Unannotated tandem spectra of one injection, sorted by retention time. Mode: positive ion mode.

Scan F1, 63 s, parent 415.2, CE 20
m/e | RA
---: | ---:
119.1 | 1000

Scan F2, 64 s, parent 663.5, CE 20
m/e | RA
---: | ---:
663.5 | 1000

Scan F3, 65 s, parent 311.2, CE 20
m/e | RA
---: | ---:
91.1 | 1000
149.0 | 374
311.2 | 496

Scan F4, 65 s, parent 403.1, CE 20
m/e | RA
---: | ---:
403.1 | 1000

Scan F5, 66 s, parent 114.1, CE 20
m/e | RA
---: | ---:
70.1 | 671
114.1 | 1000

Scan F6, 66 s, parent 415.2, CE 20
m/e | RA
---: | ---:
119.1 | 1000

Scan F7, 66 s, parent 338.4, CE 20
m/e | RA
---: | ---:
83.1 | 520
338.3 | 1000

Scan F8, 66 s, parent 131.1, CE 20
m/e | RA
---: | ---:
86.1 | 1000
131.1 | 319

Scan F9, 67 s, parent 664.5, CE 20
m/e | RA
---: | ---:
663.5 | 1000

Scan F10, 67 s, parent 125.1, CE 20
m/e | RA
---: | ---:
125.1 | 1000

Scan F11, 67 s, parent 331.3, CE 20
m/e | RA
---: | ---:
91.1 | 1000
149.0 | 356

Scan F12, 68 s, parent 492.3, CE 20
m/e | RA
---: | ---:
363.2 | 1000
419.2 | 719
475.3 | 859
476.3 | 497

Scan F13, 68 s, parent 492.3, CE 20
m/e | RA
---: | ---:
363.2 | 679
364.2 | 154
419.2 | 359
475.3 | 1000
476.3 | 382

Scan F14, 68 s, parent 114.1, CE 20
m/e | RA
---: | ---:
70.1 | 1000
114.1 | 917

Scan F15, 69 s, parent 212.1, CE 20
m/e | RA
---: | ---:
212.1 | 1000

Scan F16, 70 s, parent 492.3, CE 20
m/e | RA
---: | ---:
307.1 | 99
363.2 | 785
364.2 | 156
419.2 | 574
420.2 | 147
475.3 | 1000
476.3 | 324
477.3 | 58

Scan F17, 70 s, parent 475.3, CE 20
m/e | RA
---: | ---:
307.1 | 612
363.2 | 1000
419.2 | 714
475.3 | 612

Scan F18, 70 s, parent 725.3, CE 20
m/e | RA
---: | ---:
363.2 | 184
419.2 | 634
475.3 | 1000
476.3 | 405

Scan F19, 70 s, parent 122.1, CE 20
m/e | RA
---: | ---:
122.1 | 1000

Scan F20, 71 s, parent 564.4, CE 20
m/e | RA
---: | ---:
90.1 | 1000
564.4 | 696

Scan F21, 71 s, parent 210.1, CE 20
m/e | RA
---: | ---:
168.1 | 1000

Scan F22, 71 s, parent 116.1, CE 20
m/e | RA
---: | ---:
70.1 | 485
72.1 | 1000

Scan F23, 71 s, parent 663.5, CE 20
m/e | RA
---: | ---:
607.4 | 723
663.5 | 1000

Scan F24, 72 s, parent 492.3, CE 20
m/e | RA
---: | ---:
307.1 | 74
363.2 | 614
364.2 | 134
419.2 | 537
420.2 | 121
475.3 | 1000
476.3 | 299
477.3 | 50

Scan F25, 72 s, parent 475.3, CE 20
m/e | RA
---: | ---:
307.1 | 335
363.2 | 1000
364.2 | 221
419.2 | 785
420.2 | 139
475.3 | 447

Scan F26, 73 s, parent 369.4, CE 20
m/e | RA
---: | ---:
95.1 | 236
109.1 | 158
135.1 | 181
147.1 | 245
161.1 | 225
369.4 | 1000

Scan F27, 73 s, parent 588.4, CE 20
m/e | RA
---: | ---:
114.1 | 1000
510.4 | 129

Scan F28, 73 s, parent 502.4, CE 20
m/e | RA
---: | ---:
89.1 | 752
405.4 | 1000

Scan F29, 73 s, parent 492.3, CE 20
m/e | RA
---: | ---:
307.1 | 84
363.2 | 718
364.2 | 151
419.2 | 544
420.2 | 147
475.3 | 1000
476.3 | 334
477.3 | 61

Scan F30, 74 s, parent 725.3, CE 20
m/e | RA
---: | ---:
419.2 | 830
475.3 | 1000
476.3 | 379

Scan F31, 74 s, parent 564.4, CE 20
m/e | RA
---: | ---:
90.1 | 1000
475.3 | 858

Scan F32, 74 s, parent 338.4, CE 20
m/e | RA
---: | ---:
338.3 | 1000

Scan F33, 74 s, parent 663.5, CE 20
m/e | RA
---: | ---:
607.4 | 562
663.5 | 1000

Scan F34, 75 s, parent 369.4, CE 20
m/e | RA
---: | ---:
71.1 | 143
81.1 | 219
83.1 | 133
95.1 | 237
109.1 | 245
135.1 | 219
147.1 | 317
161.1 | 129
369.4 | 1000

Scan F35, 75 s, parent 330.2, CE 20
m/e | RA
---: | ---:
91.1 | 1000

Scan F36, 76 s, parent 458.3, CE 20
m/e | RA
---: | ---:
89.1 | 787
151.1 | 678
361.3 | 1000
363.3 | 477

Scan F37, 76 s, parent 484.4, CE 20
m/e | RA
---: | ---:
81.1 | 712
369.4 | 1000

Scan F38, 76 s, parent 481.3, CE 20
m/e | RA
---: | ---:
369.4 | 1000
463.3 | 649

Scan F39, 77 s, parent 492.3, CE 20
m/e | RA
---: | ---:
307.1 | 79
363.2 | 672
364.2 | 144
419.2 | 468
420.2 | 114
475.3 | 1000
476.3 | 244
477.3 | 47

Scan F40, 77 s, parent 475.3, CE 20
m/e | RA
---: | ---:
307.1 | 327
363.2 | 1000
364.2 | 232
377.3 | 264
419.2 | 627
420.2 | 237
475.3 | 637

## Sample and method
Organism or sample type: Homo sapiens
Mass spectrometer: Bruker Impact II QqTOF
Run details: material: serum; method: HILIC; SeQuant ZIC-pHILIC Column; Bruker Impact II QqTOF; clinical group: compensated NAFLD-related cirrhosis; chromatography: HILIC; SeQuant ZIC-pHILIC Column
Data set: Cirrhosis-related metabolomics study
